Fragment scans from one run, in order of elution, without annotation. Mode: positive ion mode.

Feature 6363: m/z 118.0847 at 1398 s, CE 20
118.086;100

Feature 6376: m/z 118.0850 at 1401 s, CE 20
118.086;100

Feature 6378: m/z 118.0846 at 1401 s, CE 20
118.086;100

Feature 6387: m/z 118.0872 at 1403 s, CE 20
118.086;100

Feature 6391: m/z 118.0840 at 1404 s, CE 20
118.086;100

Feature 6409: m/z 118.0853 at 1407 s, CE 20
118.085;100

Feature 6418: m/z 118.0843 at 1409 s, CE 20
118.085;100

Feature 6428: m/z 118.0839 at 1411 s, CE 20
118.087;100

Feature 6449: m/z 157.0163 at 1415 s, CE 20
98.976;100

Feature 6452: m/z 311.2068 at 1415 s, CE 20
311.203;100

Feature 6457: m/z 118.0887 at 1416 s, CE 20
118.086;100

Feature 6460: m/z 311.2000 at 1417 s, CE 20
311.202;100

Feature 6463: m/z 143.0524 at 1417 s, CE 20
83.022;100

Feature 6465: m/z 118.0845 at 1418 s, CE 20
118.086;100

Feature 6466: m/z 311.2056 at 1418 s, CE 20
311.204;100

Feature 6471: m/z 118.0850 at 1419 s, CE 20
118.085;100

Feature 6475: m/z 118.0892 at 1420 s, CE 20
118.086;100

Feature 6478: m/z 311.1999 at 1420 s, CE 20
311.200;100

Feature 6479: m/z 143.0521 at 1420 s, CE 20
83.022;100

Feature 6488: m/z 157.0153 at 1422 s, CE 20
98.976;100

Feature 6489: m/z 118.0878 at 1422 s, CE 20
118.087;100

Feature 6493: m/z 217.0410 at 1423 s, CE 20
98.976;100
116.986;42

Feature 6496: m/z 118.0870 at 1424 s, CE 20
118.086;100

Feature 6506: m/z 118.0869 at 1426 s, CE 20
118.086;100

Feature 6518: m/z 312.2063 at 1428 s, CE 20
311.201;100

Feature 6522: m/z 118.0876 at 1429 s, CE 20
118.085;100

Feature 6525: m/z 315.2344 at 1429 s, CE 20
315.233;100

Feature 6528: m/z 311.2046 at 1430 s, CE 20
311.201;100

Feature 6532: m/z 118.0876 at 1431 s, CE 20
118.087;100

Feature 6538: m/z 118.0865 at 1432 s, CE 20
118.086;100

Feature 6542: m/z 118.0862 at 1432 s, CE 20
118.086;100

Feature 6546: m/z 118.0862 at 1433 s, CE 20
118.086;100

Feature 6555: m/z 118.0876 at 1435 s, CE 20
118.086;100

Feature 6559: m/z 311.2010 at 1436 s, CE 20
311.201;100

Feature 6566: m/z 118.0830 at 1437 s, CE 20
118.086;100

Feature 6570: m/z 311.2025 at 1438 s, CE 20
311.201;100

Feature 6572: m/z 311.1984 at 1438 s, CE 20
311.204;100

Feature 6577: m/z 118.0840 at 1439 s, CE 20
118.086;100

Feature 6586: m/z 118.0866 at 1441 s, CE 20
118.085;100

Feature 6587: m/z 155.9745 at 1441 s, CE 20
98.975;100

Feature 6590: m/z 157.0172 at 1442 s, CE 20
98.976;100

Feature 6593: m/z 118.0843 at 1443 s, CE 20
118.086;100

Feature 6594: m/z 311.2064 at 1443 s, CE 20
311.199;100

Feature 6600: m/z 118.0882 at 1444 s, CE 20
118.087;100

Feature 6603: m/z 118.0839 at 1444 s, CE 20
118.086;100

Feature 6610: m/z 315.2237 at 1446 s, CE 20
315.232;100

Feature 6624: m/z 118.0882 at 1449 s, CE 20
118.086;100

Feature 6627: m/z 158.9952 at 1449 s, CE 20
98.976;100

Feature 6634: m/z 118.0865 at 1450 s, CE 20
118.087;100

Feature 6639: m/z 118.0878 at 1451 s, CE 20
118.086;100

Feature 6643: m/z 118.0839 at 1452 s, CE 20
118.086;100

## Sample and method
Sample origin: Homo sapiens
Instrument: Bruker Impact II QqTOF
Material: serum
Clinical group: compensated NAFLD-related cirrhosis
Method: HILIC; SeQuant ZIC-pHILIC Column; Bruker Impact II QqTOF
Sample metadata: chromatography: HILIC; SeQuant ZIC-pHILIC Column
Title: Cirrhosis-related metabolomics study
Accession: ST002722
